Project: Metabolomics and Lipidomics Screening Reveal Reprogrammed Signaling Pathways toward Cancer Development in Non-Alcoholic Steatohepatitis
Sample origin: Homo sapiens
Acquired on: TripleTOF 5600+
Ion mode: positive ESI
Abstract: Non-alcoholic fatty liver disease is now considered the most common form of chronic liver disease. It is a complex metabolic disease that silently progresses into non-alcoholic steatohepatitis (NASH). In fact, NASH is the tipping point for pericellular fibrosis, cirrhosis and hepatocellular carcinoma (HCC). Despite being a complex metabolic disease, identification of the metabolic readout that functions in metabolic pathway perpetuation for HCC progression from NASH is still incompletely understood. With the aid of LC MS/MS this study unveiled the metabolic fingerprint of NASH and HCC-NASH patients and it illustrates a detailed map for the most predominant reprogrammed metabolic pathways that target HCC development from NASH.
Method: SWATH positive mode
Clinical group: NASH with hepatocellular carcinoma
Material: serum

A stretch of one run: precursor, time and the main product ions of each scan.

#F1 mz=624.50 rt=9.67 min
89.060: 0.137
120.081: 0.234
133.085: 0.253
166.086: 0.356
177.113: 0.157
217.019: 0.295
221.084: 0.264
235.096: 0.163
285.045: 0.121
301.038: 0.122
313.156: 0.127
315.054: 0.345
355.071: 0.464
356.073: 0.147
554.191: 0.118
568.208: 0.146
589.342: 0.234
601.269: 0.181
603.276: 0.131
606.381: 0.290
607.376: 0.131
608.376: 0.271
609.373: 0.128
610.182: 0.689
611.188: 0.576
611.326: 0.237
612.174: 0.437
613.192: 0.181
613.323: 1.000
614.331: 0.331
615.332: 0.119
619.392: 0.885
619.754: 0.249
620.250: 0.238
620.388: 0.369
620.738: 0.138

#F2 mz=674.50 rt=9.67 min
89.060: 0.100
133.086: 0.289
177.112: 0.262
355.069: 0.083
573.167: 0.110
575.128: 0.114
589.135: 0.105
633.384: 0.091
642.394: 0.092
650.398: 0.119
650.902: 0.121
651.310: 0.084
651.362: 0.082
652.345: 0.154
652.420: 0.113
653.303: 0.140
654.324: 0.085
655.281: 0.189
655.363: 0.251
655.885: 0.097
657.349: 1.000
658.349: 0.324
659.355: 0.200
660.358: 0.111
661.366: 0.115
662.384: 0.117
663.893: 0.208
664.401: 0.223
667.300: 0.122
669.318: 0.201
670.318: 0.092
671.326: 0.245
672.415: 0.310
672.916: 0.216

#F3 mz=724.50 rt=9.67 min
89.061: 0.197
133.088: 0.383
177.089: 0.264
177.115: 0.222
699.291: 0.184
701.391: 0.466
703.315: 0.193
704.891: 0.422
705.393: 0.247
705.896: 0.220
707.286: 0.185
707.374: 0.194
707.939: 0.274
708.429: 0.525
709.317: 0.194
713.333: 0.359
714.351: 0.279
715.349: 0.690
715.863: 0.262
716.362: 0.272
716.445: 1.000
716.949: 0.590
717.370: 0.453
717.447: 0.373
718.272: 0.204
718.386: 0.434
719.404: 0.231
721.281: 0.178
721.420: 0.299
722.429: 0.219

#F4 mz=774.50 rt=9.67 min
743.449: 0.250
749.460: 0.160
750.431: 0.259
751.400: 0.391
751.873: 0.172
751.935: 0.161
752.429: 0.477
752.975: 0.236
755.344: 0.294
757.363: 0.410
758.226: 0.311
759.231: 0.369
759.383: 1.000
759.887: 0.509
760.232: 0.277
760.385: 0.388
760.470: 0.278
760.907: 0.196
761.390: 0.492
761.460: 0.167
762.415: 0.266
763.250: 0.161
763.418: 0.174
766.241: 0.266
766.465: 0.180
766.852: 0.184
769.737: 0.239
770.239: 0.360
771.298: 0.209
772.417: 0.280

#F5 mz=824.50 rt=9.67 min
798.004: 0.496
801.390: 0.892
802.402: 0.615
803.405: 0.839
803.906: 0.420
804.153: 0.444
804.245: 0.602
804.413: 0.629
805.352: 0.459
805.990: 0.443
806.424: 1.000
807.465: 0.511
809.290: 0.408
810.480: 0.540
814.760: 0.422
815.000: 0.473
815.421: 0.489
815.933: 0.567
819.366: 0.528
821.264: 0.502
821.506: 0.410
824.495: 0.637

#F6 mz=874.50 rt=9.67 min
852.488: 0.921
853.025: 0.519
853.286: 1.000
853.528: 0.845
853.789: 0.998
854.034: 0.583
854.282: 0.428
855.287: 0.531
855.763: 0.532
857.052: 0.481
857.281: 0.689
859.284: 0.649
859.526: 0.417
860.510: 0.613
861.049: 0.467
862.290: 0.496
863.023: 0.522
863.279: 0.442
863.525: 0.469
864.518: 0.717
868.524: 0.628
869.523: 0.589
870.052: 0.510
870.286: 0.471
872.259: 0.693

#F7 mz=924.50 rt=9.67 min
901.305: 0.359
902.467: 0.328
903.807: 0.410
904.334: 0.359
904.530: 0.512
905.549: 0.471
906.467: 0.391
908.061: 0.347
908.314: 0.423
908.569: 0.504
908.823: 1.000
909.070: 0.805
909.328: 0.958
909.560: 0.576
910.241: 0.391
912.318: 0.371
912.562: 0.630
912.823: 0.381
913.460: 0.371
913.555: 0.342
913.806: 0.340
914.308: 0.568
914.564: 0.516
915.564: 0.670
915.832: 0.578
916.069: 0.411
916.570: 0.568
917.532: 0.515
918.579: 0.454
918.851: 0.434
919.827: 0.351
920.066: 0.405
920.526: 0.352
921.337: 0.373
921.538: 0.425
922.312: 0.393

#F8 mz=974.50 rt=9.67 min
939.323: 0.603
948.073: 0.440
948.782: 0.441
951.493: 0.734
952.091: 0.550
952.593: 0.480
953.443: 0.550
953.568: 0.625
955.519: 0.696
956.411: 0.607
956.586: 0.721
957.581: 0.869
958.083: 0.498
958.832: 0.516
959.336: 0.463
960.356: 0.518
960.599: 0.887
961.513: 0.538
961.593: 0.462
962.323: 0.964
963.300: 0.575
964.102: 0.426
964.341: 0.501
964.595: 1.000
964.910: 0.515
965.071: 0.444
965.590: 0.702
966.500: 0.482
967.466: 0.465
967.560: 0.671
968.833: 0.517
971.368: 0.853
972.347: 0.895

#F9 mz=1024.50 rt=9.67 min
995.749: 0.363
996.240: 0.307
999.368: 0.364
1000.591: 0.592
1001.546: 0.676
1002.581: 0.619
1003.571: 0.539
1004.615: 0.326
1005.986: 0.822
1006.228: 0.423
1006.356: 0.396
1006.468: 0.724
1006.544: 0.354
1007.000: 0.681
1007.525: 0.694
1008.493: 0.380
1010.578: 0.339
1012.129: 0.451
1015.283: 0.367
1015.382: 0.327
1015.612: 0.511
1018.447: 0.329
1018.519: 0.313
1019.366: 0.385
1019.626: 0.312
1020.260: 0.396
1020.521: 0.500
1021.526: 1.000
1021.850: 0.425
1022.538: 0.787
1024.505: 0.513

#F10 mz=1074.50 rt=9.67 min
684.240: 0.119
741.256: 0.105
888.348: 0.211
889.337: 0.186
1051.305: 0.131
1051.553: 0.174
1053.294: 0.144
1053.408: 1.000
1054.396: 0.268
1054.469: 0.202
1055.268: 0.115
1055.421: 0.245
1056.288: 0.114
1056.534: 0.142
1059.666: 0.158
1060.224: 0.098
1060.474: 0.098
1061.349: 0.098
1062.345: 0.120
1062.688: 0.130
1063.648: 0.186
1064.019: 0.098
1064.256: 0.099
1064.643: 0.142
1065.079: 0.132
1065.548: 0.329
1066.572: 0.115
1066.990: 0.142
1068.591: 0.148
1068.734: 0.109
1069.581: 0.264
1071.395: 0.116
1071.597: 0.197
1072.317: 0.126
1072.624: 0.132
1072.943: 0.098

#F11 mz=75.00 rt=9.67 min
51.020: 0.040
53.004: 0.080
53.041: 0.042
55.054: 0.053
56.049: 0.032
58.066: 0.055
59.052: 1.000
60.049: 0.157
60.080: 0.074
61.040: 0.059
65.040: 0.053
67.057: 0.035
69.045: 0.221
70.066: 0.040
72.081: 0.053
73.062: 0.032

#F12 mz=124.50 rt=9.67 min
55.055: 0.046
58.066: 0.584
59.050: 0.217
59.074: 0.222
65.039: 0.171
67.056: 0.043
69.071: 0.057
70.066: 0.128
71.072: 0.036
72.043: 0.036
72.081: 0.141
73.065: 0.094
77.039: 0.052
79.052: 0.072
83.055: 0.041
84.046: 0.048
86.059: 0.035
91.055: 0.082
92.049: 0.041
93.036: 0.044
93.060: 0.083
97.066: 0.037
100.078: 0.036
104.108: 0.039
105.068: 0.049
107.078: 0.042
108.083: 0.052
114.068: 0.041
114.095: 0.086
116.069: 0.057
117.069: 0.051
118.088: 1.000
119.091: 0.086
120.085: 0.042
121.030: 0.110
122.098: 0.140

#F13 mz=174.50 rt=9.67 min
59.049: 0.167
70.068: 0.242
73.066: 0.286
89.061: 0.417
91.055: 0.227
93.070: 0.143
101.095: 0.161
103.040: 0.146
107.074: 0.409
118.087: 0.135
121.096: 0.163
125.098: 0.170
130.087: 0.141
131.085: 0.205
133.096: 0.143
135.046: 0.482
135.106: 0.405
149.023: 0.531
149.120: 0.136
151.030: 0.162
151.079: 0.176
151.115: 0.157
153.130: 0.138
155.107: 0.217
156.087: 0.236
157.091: 0.656
158.097: 0.212
160.096: 0.136
161.098: 0.153
162.113: 1.000
163.039: 0.249
163.135: 0.562
170.106: 0.177
171.100: 0.334
171.145: 0.172
172.100: 0.188

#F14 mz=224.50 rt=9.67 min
59.049: 0.152
73.065: 0.597
77.041: 0.210
79.055: 0.168
91.054: 0.277
93.071: 0.204
119.083: 0.218
121.065: 0.157
129.069: 0.219
131.108: 0.168
133.100: 0.218
137.093: 0.150
141.003: 0.195
145.103: 0.241
149.023: 0.917
155.072: 0.173
159.067: 0.297
165.055: 0.394
169.089: 0.161
171.102: 0.316
177.058: 0.322
177.128: 0.171
181.085: 0.220
183.097: 0.184
188.073: 0.161
195.127: 0.198
203.054: 0.305
205.157: 1.000
206.161: 0.262
207.165: 0.400
209.155: 0.155
214.088: 0.182
217.111: 0.326
219.175: 0.285
220.181: 0.349
222.117: 0.203

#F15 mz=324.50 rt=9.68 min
112.896: 0.293
133.086: 0.346
164.071: 0.264
177.115: 0.358
182.081: 0.320
187.134: 0.282
197.931: 0.264
199.169: 0.334
201.110: 0.515
213.102: 0.290
215.088: 0.455
221.140: 0.261
227.127: 0.235
241.097: 0.329
245.138: 0.224
255.114: 0.500
256.095: 0.377
265.103: 0.262
273.121: 0.237
281.136: 0.230
287.103: 0.379
288.106: 0.231
289.169: 0.447
291.161: 0.296
296.196: 0.290
297.160: 0.312
301.138: 1.000
302.114: 0.586
303.098: 0.379
305.115: 0.315
309.269: 0.241
311.158: 0.263
315.135: 0.389
316.145: 0.311
317.121: 0.500
319.147: 0.223

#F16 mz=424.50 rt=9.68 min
89.060: 0.428
112.897: 0.413
133.087: 0.766
149.027: 0.553
175.103: 0.329
177.114: 0.532
195.121: 0.273
203.133: 0.268
207.034: 0.630
217.099: 0.300
221.086: 0.538
222.084: 0.292
257.174: 0.385
295.109: 0.571
296.104: 0.284
329.156: 0.461
341.017: 0.613
371.222: 0.275
379.150: 0.335
401.218: 0.315
402.186: 0.273
405.156: 0.334
407.162: 0.332
409.189: 0.731
409.268: 0.304
410.190: 0.274
411.158: 0.303
411.224: 0.443
413.273: 0.291
414.272: 0.321
415.192: 0.276
415.254: 1.000
417.212: 0.339
419.209: 0.309
419.260: 0.292
421.223: 0.555

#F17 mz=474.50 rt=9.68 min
89.059: 0.666
131.071: 0.169
133.084: 1.000
147.064: 0.326
149.041: 0.164
175.097: 0.206
177.111: 0.464
195.123: 0.235
207.030: 0.187
221.083: 0.329
239.148: 0.198
281.054: 0.214
295.098: 0.215
299.127: 0.344
327.199: 0.194
341.017: 0.808
342.019: 0.349
343.015: 0.354
369.120: 0.302
371.230: 0.233
415.262: 0.197
429.090: 0.598
430.084: 0.219
445.116: 0.898
446.119: 0.373
447.118: 0.352
448.121: 0.214
453.211: 0.234
457.268: 0.187
459.173: 0.188
459.271: 0.231
461.182: 0.173
462.151: 0.212
464.141: 0.163
466.230: 0.247
469.275: 0.170

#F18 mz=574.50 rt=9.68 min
89.059: 0.257
133.086: 0.502
177.114: 0.323
235.097: 0.232
239.146: 0.222
301.120: 0.242
545.319: 0.223
547.329: 0.353
551.251: 0.467
551.315: 0.259
552.210: 0.206
552.317: 0.275
553.264: 0.355
553.327: 0.538
556.228: 0.276
556.279: 0.269
558.323: 0.262
559.303: 0.271
560.330: 0.462
562.339: 0.453
563.256: 0.315
564.372: 0.508
565.256: 0.604
566.293: 0.210
567.268: 0.466
568.254: 0.273
569.299: 1.000
570.294: 0.405
572.323: 0.263

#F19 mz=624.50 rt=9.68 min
120.081: 0.189
133.087: 0.325
166.086: 0.341
177.111: 0.251
217.020: 0.326
221.085: 0.248
235.100: 0.175
285.047: 0.190
301.042: 0.212
315.056: 0.519
355.072: 0.544
356.074: 0.134
568.210: 0.153
587.335: 0.135
589.351: 0.240
601.267: 0.220
602.267: 0.134
604.350: 0.206
606.370: 0.261
608.388: 0.210
609.283: 0.178
610.189: 1.000
611.187: 0.546
611.292: 0.167
611.352: 0.151
612.187: 0.461
613.189: 0.188
613.320: 0.954
614.322: 0.254
615.314: 0.161
619.392: 0.836
619.756: 0.208
620.253: 0.334
620.391: 0.495
620.757: 0.163
622.390: 0.131

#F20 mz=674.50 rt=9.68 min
89.060: 0.135
133.087: 0.228
177.108: 0.203
301.038: 0.111
397.131: 0.109
573.159: 0.101
575.131: 0.093
642.397: 0.120
650.395: 0.172
650.902: 0.128
651.377: 0.117
652.423: 0.149
655.342: 0.136
655.388: 0.094
657.354: 1.000
658.354: 0.521
659.344: 0.161
661.345: 0.094
663.906: 0.158
664.403: 0.220
665.248: 0.100
667.283: 0.111
667.329: 0.097
668.327: 0.118
669.291: 0.151
671.334: 0.221
672.336: 0.103
672.417: 0.353
672.923: 0.223

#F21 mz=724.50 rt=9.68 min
133.085: 0.466
177.101: 0.477
699.285: 0.241
699.781: 0.235
701.378: 0.432
702.375: 0.276
704.883: 0.307
705.398: 0.393
707.048: 0.236
707.927: 0.409
708.424: 0.487
709.319: 0.262
710.278: 0.212
713.332: 0.568
714.908: 0.208
715.353: 0.706
715.856: 0.243
716.363: 0.464
716.439: 1.000
716.940: 0.914
717.368: 0.598
717.452: 0.244
718.262: 0.264
718.380: 0.387
718.893: 0.275
719.399: 0.224
721.271: 0.310
721.424: 0.371
722.424: 0.255

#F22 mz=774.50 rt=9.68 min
751.401: 0.468
751.897: 0.328
752.438: 0.559
752.960: 0.230
753.444: 0.230
755.311: 0.296
757.381: 0.899
758.238: 0.428
758.358: 0.493
759.221: 0.627
759.379: 1.000
759.878: 0.734
760.232: 0.322
760.375: 0.619
760.462: 0.330
760.964: 0.223
761.400: 0.827
762.328: 0.247
762.423: 0.470
763.855: 0.222
764.444: 0.346
766.223: 0.322
766.369: 0.232
766.462: 0.414
767.360: 0.381
768.476: 0.239
769.981: 0.300
770.481: 0.306
771.326: 0.490
771.435: 0.274
771.701: 0.215
772.424: 0.233

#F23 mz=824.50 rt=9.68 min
791.493: 0.356
797.738: 0.467
801.247: 0.361
801.398: 0.951
802.398: 0.505
803.237: 0.338
803.407: 0.748
803.919: 0.409
804.421: 0.457
804.495: 0.410
805.427: 1.000
805.840: 0.409
806.441: 0.446
807.300: 0.422
808.508: 0.460
810.447: 0.568
812.443: 0.410
812.893: 0.411
813.356: 0.473
814.747: 0.351
815.396: 0.619
817.442: 0.365
818.420: 0.365
820.496: 0.610
821.503: 0.402
822.016: 0.460
822.484: 0.390
824.502: 0.415

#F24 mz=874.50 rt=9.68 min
848.789: 0.313
852.014: 0.295
852.509: 0.456
852.779: 0.304
853.039: 0.295
853.285: 0.609
853.537: 1.000
853.787: 0.625
854.026: 0.478
854.288: 0.323
856.287: 0.324
856.533: 0.296
856.784: 0.553
857.037: 0.436
857.286: 0.363
861.442: 0.353
862.299: 0.354
863.027: 0.316
863.286: 0.364
864.035: 0.287
865.896: 0.344
866.519: 0.326
868.288: 0.460
869.496: 0.384
870.045: 0.356
870.290: 0.288
872.193: 0.317
872.274: 0.354
872.544: 0.347
874.510: 0.413

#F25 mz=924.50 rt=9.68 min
897.564: 0.315
898.807: 0.341
900.532: 0.306
901.816: 0.398
903.289: 0.317
904.479: 0.454
905.553: 0.480
906.279: 0.408
906.779: 0.290
907.287: 0.435
907.529: 0.345
907.805: 0.317
908.311: 0.618
908.571: 0.637
908.817: 0.709
909.064: 1.000
909.308: 0.455
909.560: 0.509
910.273: 0.309
910.546: 0.373
911.321: 0.336
911.814: 0.292
912.070: 0.382
912.555: 0.675
914.316: 0.290
914.570: 0.465
915.562: 0.472
915.807: 0.301
916.316: 0.336
917.057: 0.282
917.557: 0.594
917.822: 0.309
918.569: 0.466
918.799: 0.373
918.964: 0.302
922.044: 0.348

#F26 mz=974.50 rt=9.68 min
936.577: 0.460
939.544: 0.422
940.317: 0.463
943.579: 0.459
946.565: 0.465
947.821: 0.409
949.071: 0.461
951.585: 0.427
953.071: 0.462
953.360: 0.605
956.089: 0.446
956.559: 0.697
957.048: 0.412
957.525: 0.501
957.598: 0.500
957.837: 0.501
958.095: 0.430
958.573: 1.000
960.348: 0.392
960.583: 0.843
961.566: 0.699
963.845: 0.716
964.343: 0.502
966.570: 0.448
966.774: 0.394
966.953: 0.556
967.312: 0.413
967.616: 0.415
968.607: 0.681
969.470: 0.488
970.557: 0.488
970.812: 0.432
971.603: 0.451

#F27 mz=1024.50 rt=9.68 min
994.610: 0.304
1000.613: 0.378
1001.624: 0.463
1001.860: 0.786
1002.434: 0.438
1002.604: 0.465
1003.449: 0.379
1003.859: 0.308
1005.463: 0.495
1005.874: 0.292
1006.492: 0.569
1006.607: 0.454
1007.006: 0.602
1007.478: 0.409
1007.528: 0.337
1008.020: 0.423
1008.314: 0.352
1008.470: 0.395
1008.531: 0.424
1009.501: 0.528
1009.883: 0.407
1013.394: 0.291
1014.595: 0.467
1015.058: 0.467
1015.909: 0.350
1016.074: 0.321
1016.894: 0.397
1018.370: 0.397
1019.092: 0.321
1019.401: 0.486
1019.531: 0.468
1020.115: 0.381
1020.634: 0.380
1021.554: 0.680
1022.229: 0.351
1022.529: 1.000

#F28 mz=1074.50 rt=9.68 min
684.240: 0.124
741.264: 0.125
888.345: 0.437
889.338: 0.224
1042.667: 0.120
1044.897: 0.142
1047.654: 0.187
1051.102: 0.110
1051.459: 0.110
1053.121: 0.100
1053.415: 1.000
1054.427: 0.427
1054.624: 0.144
1054.692: 0.122
1055.444: 0.343
1058.974: 0.110
1059.676: 0.105
1060.276: 0.167
1060.533: 0.177
1061.479: 0.155
1064.241: 0.116
1064.372: 0.156
1064.603: 0.105
1065.552: 0.156
1066.127: 0.111
1066.541: 0.139
1066.948: 0.122
1067.331: 0.122
1067.549: 0.123
1068.654: 0.122
1068.887: 0.155
1069.599: 0.212
1070.591: 0.195
1070.901: 0.194
1072.001: 0.100
1072.416: 0.123

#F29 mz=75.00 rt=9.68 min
51.021: 0.087
53.000: 0.136
53.039: 0.047
58.869: 0.031
59.052: 1.000
60.043: 0.046
60.080: 0.050
61.036: 0.177
65.040: 0.036
69.044: 0.151
70.065: 0.049
72.042: 0.041
72.079: 0.050

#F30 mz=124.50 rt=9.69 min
55.055: 0.094
58.027: 0.057
58.066: 0.690
59.050: 0.420
59.073: 0.205
65.039: 0.145
69.073: 0.087
70.065: 0.140
71.047: 0.075
72.082: 0.096
73.065: 0.206
77.039: 0.057
79.054: 0.047
81.071: 0.056
84.959: 0.043
86.062: 0.046
91.054: 0.094
93.063: 0.084
95.084: 0.042
100.076: 0.068
103.057: 0.053
106.066: 0.057
107.077: 0.080
109.012: 0.058
114.070: 0.086
114.094: 0.079
115.055: 0.059
116.068: 0.080
117.067: 0.064
118.067: 0.075
118.087: 1.000
119.089: 0.079
121.029: 0.122
121.094: 0.044
122.074: 0.061
122.101: 0.072

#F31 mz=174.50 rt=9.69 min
55.054: 0.183
57.070: 0.200
59.049: 0.225
65.037: 0.119
70.065: 0.160
73.065: 0.187
77.037: 0.129
79.053: 0.128
84.080: 0.122
89.060: 0.197
91.052: 0.191
93.069: 0.149
95.057: 0.116
107.049: 0.330
107.077: 0.224
111.077: 0.182
115.055: 0.189
117.063: 0.175
118.085: 0.149
130.074: 0.337
135.044: 0.425
135.100: 0.151
142.077: 0.128
149.023: 0.539
150.023: 0.132
152.065: 0.150
153.092: 0.125
156.084: 0.126
157.094: 0.370
158.098: 0.135
159.078: 0.218
161.101: 0.169
162.113: 1.000
163.042: 0.181
163.130: 0.207
171.101: 0.132

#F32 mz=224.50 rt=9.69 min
59.048: 0.184
69.069: 0.143
73.065: 0.813
77.038: 0.151
79.053: 0.191
91.053: 0.326
93.071: 0.276
119.050: 0.142
119.087: 0.146
121.066: 0.170
129.068: 0.164
131.107: 0.266
141.000: 0.175
145.096: 0.177
149.023: 1.000
155.072: 0.175
157.100: 0.185
159.064: 0.337
160.082: 0.151
165.055: 0.451
165.087: 0.140
171.103: 0.248
173.086: 0.222
177.056: 0.242
177.125: 0.191
179.104: 0.234
181.085: 0.151
203.050: 0.160
203.140: 0.160
205.159: 0.897
207.160: 0.501
208.161: 0.157
209.157: 0.158
214.088: 0.195
217.106: 0.378
220.182: 0.371

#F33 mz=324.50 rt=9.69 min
89.059: 0.428
111.118: 0.397
112.896: 0.368
133.085: 0.417
174.994: 0.325
175.094: 0.263
177.112: 0.571
182.083: 0.311
197.927: 0.270
199.168: 0.250
201.114: 0.871
205.093: 0.273
213.103: 0.280
241.103: 0.490
253.181: 0.267
255.113: 0.612
263.152: 0.297
273.124: 0.394
274.119: 0.277
281.116: 0.295
283.177: 0.566
289.163: 0.301
291.189: 0.520
295.218: 0.460
301.139: 1.000
303.134: 0.306
305.133: 0.389
306.139: 0.267
307.100: 0.389
307.278: 0.294
310.199: 0.485
311.159: 0.392
314.163: 0.367
315.132: 0.804
317.113: 0.397
321.132: 0.605

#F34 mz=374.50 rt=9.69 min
73.045: 0.184
112.897: 0.156
129.056: 0.154
133.085: 0.185
149.024: 0.849
167.035: 0.217
207.127: 0.178
211.095: 0.148
261.160: 0.200
266.999: 0.394
267.099: 0.149
268.001: 0.209
281.051: 0.202
288.127: 0.149
321.194: 0.157
327.258: 0.190
333.255: 0.145
335.266: 0.167
336.048: 0.199
341.090: 0.155
351.157: 0.253
353.103: 0.191
355.072: 1.000
355.123: 0.213
356.067: 0.234
357.072: 0.365
357.139: 0.145
359.157: 0.180
361.175: 0.193
363.321: 0.152
365.152: 0.217
367.113: 0.161
368.225: 0.167
371.104: 0.633
371.227: 0.176
372.110: 0.261

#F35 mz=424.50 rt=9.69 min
89.058: 0.234
112.896: 0.274
133.085: 0.362
147.069: 0.349
163.104: 0.193
177.114: 0.316
207.031: 0.334
221.084: 0.436
223.131: 0.224
239.153: 0.203
295.100: 0.390
299.129: 0.411
303.164: 0.264
328.171: 0.229
341.021: 0.205
355.217: 0.189
369.132: 0.281
399.197: 0.252
399.264: 0.212
401.167: 0.334
401.219: 0.212
404.240: 0.314
407.178: 0.182
409.185: 1.000
410.148: 0.224
410.263: 0.285
411.239: 0.275
412.278: 0.214
414.268: 0.204
415.240: 0.790
417.161: 0.287
418.181: 0.225
420.200: 0.227
421.194: 0.227
421.228: 0.239
422.202: 0.238

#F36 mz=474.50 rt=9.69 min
89.059: 0.599
112.897: 0.149
133.085: 0.867
147.064: 0.306
177.111: 0.367
207.033: 0.151
221.082: 0.248
239.150: 0.153
281.052: 0.242
283.178: 0.213
295.103: 0.224
299.131: 0.284
327.201: 0.229
341.019: 1.000
342.021: 0.251
343.015: 0.271
369.125: 0.244
371.112: 0.183
371.222: 0.187
429.090: 0.733
430.086: 0.333
431.085: 0.160
437.247: 0.199
445.120: 0.916
446.121: 0.520
447.116: 0.310
448.129: 0.163
451.222: 0.244
453.211: 0.391
459.176: 0.186
459.282: 0.225
462.155: 0.153
463.261: 0.191
466.243: 0.184
469.278: 0.235
472.287: 0.263

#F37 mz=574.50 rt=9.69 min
89.061: 0.214
131.074: 0.180
133.088: 0.710
177.115: 0.232
205.087: 0.231
221.086: 0.261
235.099: 0.185
497.270: 0.195
543.305: 0.281
545.326: 0.192
547.336: 0.237
550.294: 0.204
551.248: 0.463
552.252: 0.205
553.203: 0.187
553.258: 0.413
553.317: 0.426
554.277: 0.219
555.253: 0.251
557.297: 0.258
559.322: 0.188
560.336: 0.486
561.334: 0.182
562.343: 0.318
563.245: 0.285
564.362: 0.436
565.241: 0.168
565.292: 0.313
567.284: 1.000
568.238: 0.293
569.306: 0.818
570.301: 0.234
571.278: 0.274

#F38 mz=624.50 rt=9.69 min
120.082: 0.209
133.087: 0.319
166.087: 0.293
177.112: 0.254
217.017: 0.357
221.083: 0.324
235.098: 0.258
281.056: 0.162
285.044: 0.223
301.037: 0.200
313.156: 0.141
315.054: 0.495
355.070: 0.598
356.073: 0.205
455.100: 0.148
554.179: 0.145
589.337: 0.253
601.275: 0.176
604.349: 0.284
606.367: 0.281
608.381: 0.199
609.298: 0.164
610.181: 1.000
611.193: 0.634
611.321: 0.254
612.185: 0.442
613.189: 0.220
613.320: 0.771
614.326: 0.290
615.340: 0.245
616.320: 0.149
619.390: 0.845
619.751: 0.321
620.249: 0.288
620.397: 0.288
621.385: 0.144

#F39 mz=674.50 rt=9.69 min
89.060: 0.103
133.087: 0.269
177.113: 0.200
301.043: 0.090
315.053: 0.125
339.073: 0.103
355.066: 0.103
429.097: 0.107
573.166: 0.128
641.886: 0.083
650.406: 0.184
652.407: 0.168
654.331: 0.096
655.300: 0.135
655.382: 0.141
656.315: 0.092
657.350: 1.000
658.357: 0.353
659.362: 0.192
660.348: 0.096
662.367: 0.119
663.900: 0.223
664.391: 0.182
666.311: 0.092
667.313: 0.120
669.328: 0.191
670.338: 0.094
671.332: 0.176
672.330: 0.120
672.408: 0.277
672.910: 0.189

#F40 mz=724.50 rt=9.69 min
133.085: 0.401
177.087: 0.270
699.282: 0.291
699.776: 0.274
701.363: 0.790
704.394: 0.398
704.898: 0.298
705.407: 0.333
705.896: 0.240
707.373: 0.235
707.926: 0.448
708.432: 0.576
710.263: 0.207
710.410: 0.299
713.050: 0.213
713.333: 0.657
715.350: 0.908
715.865: 0.357
716.358: 0.249
716.434: 1.000
716.944: 0.715
717.374: 0.713
718.267: 0.242
718.390: 0.503
718.770: 0.220
719.442: 0.220
719.892: 0.209
721.420: 0.330
